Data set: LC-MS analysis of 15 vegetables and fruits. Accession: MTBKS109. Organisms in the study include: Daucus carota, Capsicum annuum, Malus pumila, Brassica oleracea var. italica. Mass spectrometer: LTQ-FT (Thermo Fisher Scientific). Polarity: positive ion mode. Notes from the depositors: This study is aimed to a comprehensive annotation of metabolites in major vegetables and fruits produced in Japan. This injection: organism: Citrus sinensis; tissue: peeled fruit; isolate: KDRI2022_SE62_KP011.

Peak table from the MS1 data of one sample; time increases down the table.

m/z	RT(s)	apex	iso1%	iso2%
248.164	2582	2.7e4	-	-
225.148	2582	2.4e4	-	-
663.290	2582	1.7e4	-	-
490.155	2585	2.5e4	-	-
410.201	2585	2.0e4	-	-
451.149	2585	1.8e4	-	-
611.205	2589	2.6e4	-	-
486.210	2589	2.0e4	-	-
829.234	2592	5.9e4	-	-
661.269	2592	5.4e4	-	-
609.181	2592	4.0e4	-	-
659.271	2596	1.1e5	-	-
387.201	2596	9.0e4	-	-
677.281	2596	7.9e4	-	-
373.167	2596	7.3e4	-	-
661.277	2596	5.1e4	-	-
688.316	2600	1.1e5	-	-
671.291	2600	8.5e4	-	-
509.238	2600	7.1e4	-	-
581.187	2600	5.4e4	-	-
669.191	2600	4.2e4	-	-
463.234	2600	2.5e4	-	-
749.416	2600	2.4e4	-	-
689.218	2604	9.3e4	-	-
748.642	2604	7.4e4	-	-
704.175	2604	6.6e4	-	-
962.245	2604	6.2e4	-	-
445.223	2604	5.3e4	-	-
674.248	2604	3.8e4	-	-
427.211	2608	1.2e5	-	-
453.191	2608	1.1e5	-	-
443.207	2608	1.0e5	-	-
375.180	2608	1.0e5	-	-
795.306	2608	9.3e4	-	-
671.964	2608	7.9e4	-	-
959.677	2608	5.2e4	-	-
325.112	2608	3.8e4	-	-
373.611	2608	3.7e4	-	-
471.077	2608	2.4e4	-	-
425.196	2612	1.3e5	-	-
813.316	2612	9.5e4	-	-
467.176	2612	6.9e4	-	-
484.230	2612	6.8e4	52	-
675.217	2612	5.8e4	-	-
839.170	2612	5.6e4	-	-
615.790	2612	5.1e4	-	-
959.690	2612	4.9e4	-	-
846.073	2612	4.8e4	-	-
1065.492	2616	1.2e5	52	-
614.740	2616	1.2e5	-	-
204.087	2616	3.7e4	-	-
471.127	2616	3.2e4	-	-
525.180	2623	4.1e4	-	-
529.225	2626	6.1e4	-	-
659.268	2626	6.0e4	-	-
402.176	2626	5.9e4	-	-
413.217	2630	7.1e4	-	-
609.181	2630	3.8e4	-	-
430.243	2630	2.9e4	-	-
631.225	2630	1.8e4	-	-
476.220	2634	6.0e4	-	-
263.127	2634	5.2e4	-	-
831.318	2634	2.8e4	-	-
697.282	2640	1.3e5	-	-
460.217	2640	5.1e4	-	-
207.159	2640	1.2e4	-	-
462.233	2644	3.4e4	-	-
536.237	2644	3.2e4	-	-
712.209	2644	2.2e4	-	-
645.284	2644	1.4e4	-	-
947.318	2648	7.8e4	-	-
501.157	2652	1.0e5	26	-
524.233	2652	8.0e4	-	-
517.131	2652	6.7e4	-	-
749.343	2652	4.9e4	40	-
974.374	2652	3.8e4	-	-
433.170	2652	2.7e4	-	-
375.090	2652	2.5e4	-	-
266.102	2652	2.1e4	-	-
917.109	2655	9.1e4	-	-
448.217	2655	7.0e4	-	-
251.128	2655	4.1e4	-	-
417.135	2655	3.6e4	-	-
195.088	2658	1.3e4	-	-
490.228	2662	8.5e4	-	-
492.241	2662	2.7e4	-	-
518.258	2666	6.2e4	-	-
659.268	2666	4.9e4	-	-
914.419	2669	1.2e5	49	-
603.168	2673	7.4e4	-	-
600.161	2673	7.3e4	-	-
680.101	2673	4.8e4	-	-
624.232	2673	4.6e4	-	-
751.770	2673	3.9e4	-	-
709.236	2678	1.2e5	-	-
612.646	2678	1.0e5	-	-
739.210	2678	9.3e4	-	-
843.097	2678	8.5e4	-	-
964.825	2678	8.3e4	-	-
889.300	2678	8.1e4	-	-
